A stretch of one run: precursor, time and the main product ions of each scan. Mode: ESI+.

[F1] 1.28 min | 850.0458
BEGIN PEAKS
228.9086 7
245.9370 15
246.9185 11
319.9331 6
359.9458 9
675.9795 19
677.9913 6
808.0020 100
809.0016 21
850.0507 16
END PEAKS

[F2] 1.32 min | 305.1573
BEGIN PEAKS
86.0609 9
199.1693 12
202.0738 11
218.0997 11
227.2062 9
248.0912 10
252.9576 13
255.9981 10
303.2035 15
305.1594 100
END PEAKS

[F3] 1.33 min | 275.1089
BEGIN PEAKS
86.0968 13
163.8896 14
166.0291 22
171.0749 13
186.1001 17
197.1291 16
200.1118 20
212.9498 14
241.1505 19
275.1062 100
END PEAKS

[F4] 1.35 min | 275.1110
BEGIN PEAKS
125.0366 6
187.0179 7
211.9857 6
215.0061 6
230.1345 7
246.0368 7
247.0887 6
251.9939 12
273.1839 15
275.1112 100
END PEAKS

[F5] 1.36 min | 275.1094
BEGIN PEAKS
81.0707 12
129.1056 25
130.9834 13
183.9771 11
192.0217 17
214.9996 17
234.0322 12
235.0900 12
264.0525 18
275.1109 100
END PEAKS

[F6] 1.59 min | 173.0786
BEGIN PEAKS
84.9620 21
114.0884 9
115.0765 9
122.0219 9
131.9303 9
132.0033 14
149.9394 23
150.0130 14
167.0702 8
173.0781 100
END PEAKS

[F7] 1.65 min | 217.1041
BEGIN PEAKS
81.0718 4
84.9620 4
92.9020 5
102.9729 4
124.1142 4
144.0807 16
149.0187 4
194.9557 4
200.0662 5
217.1044 100
END PEAKS

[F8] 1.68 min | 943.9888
BEGIN PEAKS
126.0177 9
130.0631 12
276.9766 10
331.9158 10
340.0322 9
420.2717 14
471.4566 10
594.2268 9
687.7726 12
943.9935 100
END PEAKS

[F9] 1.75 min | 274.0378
BEGIN PEAKS
114.9701 19
130.1179 19
131.9904 32
137.0958 17
189.0157 22
204.0084 21
205.0160 25
227.0699 20
250.9392 20
251.0198 100
END PEAKS

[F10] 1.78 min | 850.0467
BEGIN PEAKS
245.9353 10
266.9345 4
388.9863 4
460.9897 7
543.9622 9
655.9805 5
675.9853 11
807.9986 100
809.0081 9
850.0435 18
END PEAKS

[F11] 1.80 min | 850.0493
BEGIN PEAKS
245.9350 28
246.9198 7
254.9659 10
655.9702 7
675.9853 17
707.0403 7
807.9973 100
808.9882 16
810.0156 15
850.0519 14
END PEAKS

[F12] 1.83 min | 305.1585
BEGIN PEAKS
199.1673 13
206.0011 8
215.0558 10
243.0728 9
258.1681 8
258.9584 9
260.0416 7
303.1023 9
303.1621 14
305.1600 100
END PEAKS

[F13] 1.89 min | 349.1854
BEGIN PEAKS
95.0598 14
148.9706 13
216.8745 13
227.1952 22
300.9395 13
310.0120 14
330.1808 14
340.0717 13
347.2123 18
349.1817 100
END PEAKS

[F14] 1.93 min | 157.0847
BEGIN PEAKS
97.0685 100
97.1022 34
111.9672 42
116.1098 16
125.0001 49
131.0838 41
138.9918 16
150.9657 32
153.9543 25
END PEAKS

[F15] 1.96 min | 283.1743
BEGIN PEAKS
83.0864 19
89.0587 32
115.0753 20
117.0539 23
146.0831 20
209.0061 21
239.1531 22
263.0945 20
278.0888 29
283.1703 100
END PEAKS

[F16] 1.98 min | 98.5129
BEGIN PEAKS
86.0084 26
87.0048 100
87.1108 14
90.9480 18
95.0119 8
96.0098 70
END PEAKS

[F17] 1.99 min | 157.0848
BEGIN PEAKS
83.0608 31
97.0064 40
106.9925 30
115.9656 30
124.9745 30
125.0013 100
135.0421 35
143.0746 29
155.0621 30
157.0881 28
END PEAKS

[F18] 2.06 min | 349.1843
BEGIN PEAKS
82.0661 10
172.9783 9
199.1755 10
205.0926 12
215.0406 13
232.0827 8
239.2853 12
249.0986 8
331.2058 11
349.1805 100
END PEAKS

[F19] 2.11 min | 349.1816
BEGIN PEAKS
80.0644 5
82.0386 6
182.0654 7
187.0723 5
207.0714 6
275.2050 7
310.8979 8
311.1236 6
347.2190 6
349.1805 100
END PEAKS

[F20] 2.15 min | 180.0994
BEGIN PEAKS
82.0652 12
110.0375 8
110.9732 14
121.0663 9
123.0443 11
143.0813 11
153.0113 9
174.9938 8
176.0363 10
180.1017 100
END PEAKS

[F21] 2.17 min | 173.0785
BEGIN PEAKS
88.0139 10
90.0521 20
125.0947 9
131.9723 10
142.9682 11
148.9778 16
151.0527 16
155.9770 8
158.1173 9
173.0795 100
END PEAKS

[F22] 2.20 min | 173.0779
BEGIN PEAKS
84.9586 11
86.0979 9
122.0176 10
126.9989 9
128.1060 11
132.1001 16
149.9396 54
150.0148 24
155.0202 11
173.0788 100
END PEAKS

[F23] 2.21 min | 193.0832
BEGIN PEAKS
86.9711 13
107.0525 16
132.0633 19
133.0817 20
135.0432 24
146.0611 60
147.0565 16
148.0735 13
190.0824 13
193.0827 100
END PEAKS

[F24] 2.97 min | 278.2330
BEGIN PEAKS
88.0772 15
89.0573 7
118.0855 7
132.1033 7
166.1059 6
171.1251 9
178.1626 6
186.1833 18
230.2134 11
278.2303 100
END PEAKS

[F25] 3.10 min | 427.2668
BEGIN PEAKS
81.0736 5
91.0522 3
119.0855 4
128.0674 4
159.1139 5
367.1763 6
408.2935 4
410.2032 3
425.2119 4
427.2670 100
END PEAKS

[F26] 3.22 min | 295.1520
BEGIN PEAKS
143.0960 13
145.0462 10
149.0266 9
153.1312 8
175.1106 9
213.1526 8
235.0287 7
235.1317 7
293.1350 10
295.1515 100
END PEAKS

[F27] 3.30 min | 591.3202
BEGIN PEAKS
299.1400 46
300.1425 17
332.1739 17
346.1947 22
347.1881 14
406.2098 31
466.2338 64
467.2417 40
589.3081 18
591.3187 100
END PEAKS

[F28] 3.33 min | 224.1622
BEGIN PEAKS
111.0799 12
120.0388 14
129.0664 14
177.0872 11
184.9721 15
189.1280 11
192.9963 19
204.0390 17
210.0154 11
224.1645 100
END PEAKS

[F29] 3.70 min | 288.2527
BEGIN PEAKS
87.0459 7
88.0773 24
120.0692 7
122.0550 5
133.1030 6
153.1547 6
183.1433 6
227.1931 9
242.2439 10
288.2505 100
END PEAKS

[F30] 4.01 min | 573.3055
BEGIN PEAKS
98.9855 16
105.0695 4
155.0088 12
261.0365 6
313.2730 100
314.2774 21
393.2391 7
537.2791 4
555.2890 5
571.3323 4
END PEAKS

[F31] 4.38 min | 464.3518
BEGIN PEAKS
184.1100 2
186.1278 2
200.1445 3
322.2524 7
348.2699 8
349.2717 4
419.2166 11
420.2276 2
462.2593 7
464.3535 100
END PEAKS

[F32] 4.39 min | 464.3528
BEGIN PEAKS
184.1124 3
199.1327 2
200.1443 4
212.1449 2
322.2525 6
348.2698 11
349.2721 3
419.2144 7
462.2643 3
464.3517 100
END PEAKS

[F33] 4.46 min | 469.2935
BEGIN PEAKS
83.0857 8
98.9845 51
155.0108 100
173.0207 29
229.0457 32
297.2787 7
325.2753 26
326.2771 15
466.3566 7
469.2914 8
END PEAKS

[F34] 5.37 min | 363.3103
BEGIN PEAKS
85.1030 19
89.0602 100
99.1176 7
107.0696 16
133.0872 38
134.0901 6
151.0961 10
177.1099 15
195.1230 45
363.3072 14
END PEAKS

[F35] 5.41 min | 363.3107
BEGIN PEAKS
85.1023 53
89.0605 100
99.1195 9
107.0726 11
133.0867 45
134.0866 11
195.1244 57
213.2228 8
262.2122 10
363.3097 15
END PEAKS

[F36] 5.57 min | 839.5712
BEGIN PEAKS
89.0589 1
133.0842 1
539.3393 1
599.3524 1
659.3749 1
719.3991 1
835.6106 2
836.5731 1
836.6214 2
839.5715 100
END PEAKS

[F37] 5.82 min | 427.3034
BEGIN PEAKS
82.0736 6
85.1028 7
87.0433 6
89.0586 7
271.1451 9
324.3272 6
409.3484 6
410.3500 6
425.3335 5
427.3033 100
END PEAKS

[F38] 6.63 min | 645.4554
BEGIN PEAKS
89.0599 2
95.0825 1
177.1078 1
191.1832 1
297.2872 2
298.2820 1
342.2765 1
343.3364 2
375.2011 2
645.4566 100
END PEAKS

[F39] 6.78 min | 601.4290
BEGIN PEAKS
97.0649 1
109.1033 1
113.0954 3
119.0863 2
155.1060 15
156.1086 2
157.1230 2
598.3819 1
599.4086 1
601.4288 100
END PEAKS

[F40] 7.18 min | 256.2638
BEGIN PEAKS
232.0027 5
256.2626 100
END PEAKS

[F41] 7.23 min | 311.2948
BEGIN PEAKS
79.0560 1
86.0968 1
95.0854 3
98.1058 2
131.0908 1
158.1023 2
170.1549 2
228.1862 2
271.3048 2
311.2954 100
END PEAKS

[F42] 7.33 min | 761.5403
BEGIN PEAKS
91.0567 2
115.0767 2
163.1460 2
171.1186 2
199.1315 2
325.3137 2
326.3197 4
397.3851 2
463.2474 2
761.5418 100
END PEAKS

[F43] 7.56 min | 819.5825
BEGIN PEAKS
117.0903 1
283.2636 18
284.2668 3
339.3260 4
340.3293 6
639.4584 1
815.6299 2
816.6334 2
817.5583 1
819.5806 100
END PEAKS

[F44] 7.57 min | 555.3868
BEGIN PEAKS
81.0733 1
89.0590 1
177.1132 1
279.2317 1
313.3075 1
535.4579 1
555.3873 100
END PEAKS

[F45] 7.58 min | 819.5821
BEGIN PEAKS
283.2634 12
284.2682 3
311.3022 1
339.3266 6
340.3298 7
507.2772 1
639.4642 1
798.5936 1
815.6267 2
819.5814 100
END PEAKS

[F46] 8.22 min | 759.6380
BEGIN PEAKS
156.1030 3
255.2314 6
283.2632 100
284.2664 16
311.2946 9
367.3579 2
757.5469 3
END PEAKS

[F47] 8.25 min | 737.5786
BEGIN PEAKS
89.0602 7
109.1006 2
117.0897 2
133.0871 12
175.1356 3
177.1117 5
367.3575 100
368.3604 22
369.3645 4
735.5214 3
END PEAKS

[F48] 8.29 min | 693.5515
BEGIN PEAKS
89.0600 6
133.0881 8
177.1128 4
201.1657 4
313.2756 4
367.3578 100
368.3594 23
369.3717 5
414.3040 11
552.5394 3
END PEAKS

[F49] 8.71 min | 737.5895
BEGIN PEAKS
87.0474 1
146.1107 1
233.1691 1
283.2640 4
284.2641 1
309.2785 2
311.2997 2
313.2811 2
735.4832 2
737.5909 100
END PEAKS

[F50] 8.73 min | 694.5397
BEGIN PEAKS
76.0401 13
81.0707 8
133.1023 8
149.1320 11
177.1278 7
323.2731 12
341.2820 16
414.3030 11
416.3175 100
417.3177 28
END PEAKS

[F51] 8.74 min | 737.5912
BEGIN PEAKS
115.0747 1
117.0891 1
175.1334 1
283.2638 6
284.2708 1
309.2802 2
311.2925 1
481.3457 1
735.4485 1
737.5912 100
END PEAKS

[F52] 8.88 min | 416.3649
BEGIN PEAKS
122.0727 3
123.0815 6
135.0808 2
150.0677 12
151.0749 63
152.0804 8
177.0903 5
191.1062 12
205.1219 3
416.3648 100
END PEAKS

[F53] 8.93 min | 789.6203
BEGIN PEAKS
117.0921 4
156.1012 2
184.0802 1
204.1586 1
215.1053 2
283.2688 1
309.2785 1
310.2781 3
311.2838 1
789.6213 100
END PEAKS

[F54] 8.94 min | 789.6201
BEGIN PEAKS
108.0849 2
117.0930 3
156.0999 4
227.2047 2
233.1772 2
255.2331 4
283.2575 2
309.2823 2
787.5588 2
789.6240 100
END PEAKS

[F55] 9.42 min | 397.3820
BEGIN PEAKS
83.0845 20
95.0868 27
113.0612 17
121.0990 19
123.1178 26
149.1317 21
189.1595 24
229.1976 20
257.2259 19
397.3852 100
END PEAKS

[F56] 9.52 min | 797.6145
BEGIN PEAKS
91.0548 2
256.2378 5
257.2417 3
283.2713 4
311.3043 2
428.1357 3
542.3583 2
793.6424 2
795.6182 3
797.6139 100
END PEAKS

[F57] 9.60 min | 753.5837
BEGIN PEAKS
81.0706 3
133.0999 2
233.1868 1
282.2746 2
283.2597 3
438.9780 2
694.5768 2
724.0484 2
750.5334 2
753.5842 100
END PEAKS

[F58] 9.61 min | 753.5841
BEGIN PEAKS
90.0917 1
120.0805 1
121.0642 2
213.1394 2
283.2653 1
350.2917 2
394.3121 2
513.5170 2
694.5973 2
753.5864 100
END PEAKS

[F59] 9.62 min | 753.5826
BEGIN PEAKS
98.1041 2
143.0879 3
161.1340 2
191.1059 2
192.1455 2
319.1084 2
404.3222 2
749.5261 3
751.6076 2
753.5829 100
END PEAKS

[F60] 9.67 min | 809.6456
BEGIN PEAKS
246.1703 2
311.3010 1
317.1234 2
553.4472 1
570.0272 2
664.0261 1
794.9665 2
807.6320 2
807.8838 2
809.6447 100
END PEAKS

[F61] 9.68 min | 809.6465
BEGIN PEAKS
96.0895 1
279.2675 1
284.2648 1
305.1520 1
312.3013 1
553.4179 1
805.6274 1
805.6832 1
806.6931 1
809.6516 100
END PEAKS

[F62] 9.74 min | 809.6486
BEGIN PEAKS
156.1018 1
212.2399 1
283.2484 1
283.2771 1
311.2944 1
312.3002 1
525.3975 1
573.5743 1
801.6150 1
809.6490 100
END PEAKS

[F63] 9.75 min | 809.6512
BEGIN PEAKS
99.0664 1
312.3052 1
806.7012 1
809.6476 100
END PEAKS

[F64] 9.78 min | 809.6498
BEGIN PEAKS
235.9835 1
283.1447 1
305.2378 1
336.2481 1
390.2270 1
765.8995 1
806.5175 1
806.6939 1
807.5870 1
809.6513 100
END PEAKS

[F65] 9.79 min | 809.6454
BEGIN PEAKS
87.0416 1
255.1655 2
283.2622 3
284.2628 1
311.2929 3
526.4056 1
778.9608 1
805.5903 2
805.6880 1
809.6476 100
END PEAKS

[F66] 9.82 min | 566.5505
BEGIN PEAKS
252.2671 7
264.2662 100
265.2698 12
282.2813 15
284.2951 8
292.3008 21
530.5295 13
548.5427 50
549.5452 21
550.5670 6
END PEAKS

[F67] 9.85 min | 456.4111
BEGIN PEAKS
85.0293 23
144.1013 5
155.0648 4
173.1308 4
174.1129 4
177.1567 5
214.1626 4
397.3223 7
454.4134 6
456.4156 100
END PEAKS

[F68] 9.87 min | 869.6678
BEGIN PEAKS
283.2664 5
284.2672 4
613.4284 2
638.4778 1
696.2068 1
865.6895 1
866.5330 1
866.7180 1
867.6880 2
869.6707 100
END PEAKS

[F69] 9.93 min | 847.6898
BEGIN PEAKS
255.2309 15
256.2325 3
283.2627 100
284.2666 14
285.2700 2
311.2948 17
312.2995 4
807.9996 3
END PEAKS

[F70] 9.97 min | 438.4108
BEGIN PEAKS
98.9845 34
116.9955 3
150.1284 5
162.1269 11
163.1328 3
176.1432 3
186.1288 2
422.3755 2
436.3962 23
438.4092 100
END PEAKS

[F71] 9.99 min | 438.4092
BEGIN PEAKS
98.9845 22
100.9892 2
134.0981 2
150.1267 4
162.1271 10
176.1432 10
422.4348 2
423.3824 2
436.3929 20
438.4092 100
END PEAKS

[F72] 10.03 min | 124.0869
BEGIN PEAKS
123.0893 6
124.0093 12
124.0877 100
END PEAKS

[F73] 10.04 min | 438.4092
BEGIN PEAKS
98.9846 14
150.1287 8
162.1302 8
163.1286 3
176.1420 11
240.1755 2
422.3838 2
423.3840 2
436.3939 14
438.4098 100
END PEAKS

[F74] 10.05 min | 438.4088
BEGIN PEAKS
98.9843 21
150.1294 6
162.1262 15
163.1316 4
176.1432 8
240.1749 3
299.2621 3
423.3806 4
436.3952 10
438.4076 100
END PEAKS

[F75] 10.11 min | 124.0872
BEGIN PEAKS
76.6117 3
124.0872 100
END PEAKS

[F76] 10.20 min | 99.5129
BEGIN PEAKS
74.9377 2
78.9997 4
87.0034 3
88.0068 18
89.0024 3
92.9514 4
96.0459 3
97.0100 100
97.0618 4
98.0073 8
END PEAKS

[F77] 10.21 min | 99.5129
BEGIN PEAKS
79.0013 3
88.0057 20
89.0049 3
96.0089 4
97.0101 100
98.0080 9
END PEAKS

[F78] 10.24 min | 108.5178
BEGIN PEAKS
86.0101 28
87.0045 33
88.0092 17
94.0148 12
95.0105 35
96.0089 48
97.0097 100
98.0113 48
100.0250 12
106.0142 34
END PEAKS

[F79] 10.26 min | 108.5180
BEGIN PEAKS
86.0085 56
86.0680 12
87.0058 100
89.0042 14
95.0118 57
96.0109 77
97.0096 34
97.9097 13
98.0115 29
106.0137 37
END PEAKS

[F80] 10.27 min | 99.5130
BEGIN PEAKS
77.9992 4
87.0051 80
88.0047 35
89.0031 6
90.9474 6
93.0032 3
96.0097 82
97.0101 100
98.0072 16
END PEAKS

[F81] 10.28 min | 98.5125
BEGIN PEAKS
77.9991 4
79.0001 4
86.0071 5
86.0265 3
87.0051 100
88.0060 16
95.0136 4
96.0095 81
96.0716 3
97.0105 83
END PEAKS

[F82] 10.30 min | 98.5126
BEGIN PEAKS
82.9970 3
86.0082 6
87.0049 90
88.0056 10
88.9507 3
89.0016 3
90.9492 6
95.0122 21
96.0101 100
97.0095 19
END PEAKS

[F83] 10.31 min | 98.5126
BEGIN PEAKS
87.0054 68
87.0999 2
88.0263 2
90.9468 5
95.0125 7
96.0100 100
97.0098 14
END PEAKS

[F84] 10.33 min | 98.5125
BEGIN PEAKS
77.0013 4
77.9995 8
82.9957 2
86.0085 8
87.0047 100
87.0739 2
90.9486 7
95.0111 11
96.0100 80
97.0114 6
END PEAKS

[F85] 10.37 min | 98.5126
BEGIN PEAKS
74.9535 4
78.0005 13
86.0073 8
87.0046 99
88.0044 3
88.9508 3
90.9476 12
95.0124 15
96.0097 100
97.0118 5
END PEAKS

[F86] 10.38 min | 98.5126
BEGIN PEAKS
77.9992 4
86.0072 9
87.0050 100
88.0048 4
90.0105 3
90.9479 8
95.0105 3
96.0098 95
97.0115 2
END PEAKS

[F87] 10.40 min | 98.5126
BEGIN PEAKS
77.9984 3
86.0069 15
87.0052 100
87.0528 3
88.0045 2
90.9460 5
95.0138 4
96.0097 67
97.0094 2
END PEAKS

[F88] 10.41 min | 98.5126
BEGIN PEAKS
78.0004 3
83.0006 3
86.0074 11
87.0053 86
88.0043 5
90.9479 7
95.0121 14
96.0100 100
END PEAKS

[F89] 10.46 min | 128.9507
BEGIN PEAKS
75.9450 18
97.9651 25
99.9462 22
101.9383 18
114.9740 65
115.9453 16
117.9746 12
124.9685 29
125.9849 18
128.9522 100
END PEAKS

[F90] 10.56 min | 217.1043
BEGIN PEAKS
108.9568 7
129.9688 13
133.9256 7
140.9879 7
151.9325 7
174.9417 11
174.9893 10
176.9685 7
195.0583 7
217.1057 100
END PEAKS

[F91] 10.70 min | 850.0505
BEGIN PEAKS
175.9908 8
228.9056 8
245.9415 15
246.9189 10
339.9351 8
541.9745 8
675.9841 24
694.0129 7
808.0048 100
809.0131 14
END PEAKS

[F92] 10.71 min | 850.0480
BEGIN PEAKS
185.9471 10
245.9362 21
254.9709 9
328.9771 7
675.9819 10
676.9780 8
807.9981 100
809.0018 14
809.9918 7
850.0464 8
END PEAKS

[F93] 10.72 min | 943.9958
BEGIN PEAKS
168.9923 18
212.9124 15
218.8649 13
305.0004 15
408.6621 12
416.7838 17
641.9336 13
803.4025 16
820.2705 12
943.9913 100
END PEAKS

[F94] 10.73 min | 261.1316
BEGIN PEAKS
133.9682 15
150.9850 18
168.9235 30
190.9618 15
206.9233 15
210.0216 18
213.8862 15
237.9142 16
240.8640 17
261.1287 100
END PEAKS

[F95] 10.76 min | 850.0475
BEGIN PEAKS
168.9356 5
299.9187 6
319.9294 13
543.9598 7
563.9642 9
655.9744 5
675.9819 13
716.3340 5
807.9972 100
809.0018 13
END PEAKS

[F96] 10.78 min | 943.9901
BEGIN PEAKS
451.1666 7
557.1241 8
595.6990 11
631.6232 9
747.5179 7
796.0261 7
817.8013 7
818.6907 8
877.9249 9
943.9979 100
END PEAKS

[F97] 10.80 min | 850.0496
BEGIN PEAKS
175.9890 6
228.9101 5
245.9358 9
246.9185 6
471.9541 8
675.9767 8
677.9753 6
808.0056 100
809.0071 17
850.0386 15
END PEAKS

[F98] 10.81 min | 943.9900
BEGIN PEAKS
163.1469 10
444.9553 9
474.8139 7
594.6445 10
679.9589 11
727.6362 9
809.5439 13
864.9953 8
892.7378 9
943.9997 100
END PEAKS

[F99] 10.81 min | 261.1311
BEGIN PEAKS
126.0420 17
186.9354 11
204.9388 11
206.9148 11
214.9282 19
226.1162 17
226.8854 11
252.8943 11
254.8921 17
261.1275 100
END PEAKS

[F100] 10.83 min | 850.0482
BEGIN PEAKS
245.9332 11
246.9202 12
299.9259 7
339.9444 5
344.9380 6
563.9680 5
675.9815 14
807.9955 100
809.0020 16
850.0576 15
END PEAKS

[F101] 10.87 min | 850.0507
BEGIN PEAKS
245.9352 6
319.9311 11
320.9153 6
391.9486 5
563.9956 5
602.6321 7
675.9773 15
801.1768 5
808.0031 100
809.0075 17
END PEAKS

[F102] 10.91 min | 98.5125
BEGIN PEAKS
77.9998 7
78.0561 7
87.0035 100
90.9461 10
96.0117 43
END PEAKS

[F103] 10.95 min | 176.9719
BEGIN PEAKS
114.9708 100
128.9566 22
132.9928 33
135.9499 61
136.9496 23
146.9588 51
148.9864 28
153.9519 15
158.9609 59
176.9691 54
END PEAKS

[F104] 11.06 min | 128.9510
BEGIN PEAKS
114.9704 100
128.9495 74
END PEAKS

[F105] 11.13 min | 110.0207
BEGIN PEAKS
76.9964 3
78.0008 6
86.0063 9
87.0052 100
90.9475 5
96.0096 96
99.0139 11
99.9460 5
101.0204 5
105.0152 17
END PEAKS

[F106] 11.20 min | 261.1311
BEGIN PEAKS
145.8988 7
155.9757 13
166.9794 8
170.9362 10
191.9929 10
201.0169 10
213.9835 7
222.9215 12
227.8829 9
261.1288 100
END PEAKS

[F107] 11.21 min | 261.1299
BEGIN PEAKS
129.0988 13
161.0140 14
199.1705 11
213.9392 19
213.9892 16
214.9318 15
219.8957 12
255.0145 10
257.9790 11
261.1299 100
END PEAKS

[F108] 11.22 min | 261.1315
BEGIN PEAKS
132.9923 8
136.9509 9
145.0954 13
149.9825 11
151.9858 8
164.9803 8
170.9965 8
201.0002 11
228.9191 12
261.1297 100
END PEAKS

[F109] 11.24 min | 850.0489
BEGIN PEAKS
227.9227 8
245.9368 14
523.9552 10
543.9628 17
563.9687 8
675.9935 14
694.0037 9
808.0020 100
809.0099 27
850.0570 8
END PEAKS

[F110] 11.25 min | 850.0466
BEGIN PEAKS
245.9353 14
246.9229 10
310.9706 8
408.2090 7
509.1541 9
543.9727 13
563.9526 8
675.9843 17
808.0002 100
809.0067 18
END PEAKS

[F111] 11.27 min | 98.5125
BEGIN PEAKS
78.0002 17
87.0056 77
96.0103 100
END PEAKS

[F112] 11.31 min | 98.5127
BEGIN PEAKS
86.0069 13
87.0052 100
90.9470 7
95.0144 11
96.0093 44
END PEAKS

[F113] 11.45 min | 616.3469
BEGIN PEAKS
86.0592 8
97.0307 5
98.9857 7
184.0338 6
225.0104 5
243.0250 14
286.0666 100
287.0666 6
313.2750 5
616.3407 16
END PEAKS

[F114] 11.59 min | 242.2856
BEGIN PEAKS
85.1046 19
169.0123 9
189.1233 8
189.1658 8
213.8859 7
231.9023 6
242.2840 100
END PEAKS

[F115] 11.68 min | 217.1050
BEGIN PEAKS
118.9418 13
136.1175 6
145.9494 8
151.9429 12
210.8934 8
217.1049 100
END PEAKS

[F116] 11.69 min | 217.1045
BEGIN PEAKS
83.0873 8
181.0893 8
184.0723 11
217.1035 100
END PEAKS

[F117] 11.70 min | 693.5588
BEGIN PEAKS
285.2888 3
308.2959 5
326.3049 11
327.3040 3
340.3172 4
534.5141 5
550.5175 6
552.5354 100
553.5361 29
554.5490 6
END PEAKS

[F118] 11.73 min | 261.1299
BEGIN PEAKS
190.8731 4
210.8786 7
228.0413 7
239.2071 12
259.1104 6
261.1335 100
END PEAKS

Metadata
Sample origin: Homo sapiens
Instrument: maXis
Extract: 90% ethanol
Material: feces (swab extract)
Project: AMG 500 09202016
Keywords: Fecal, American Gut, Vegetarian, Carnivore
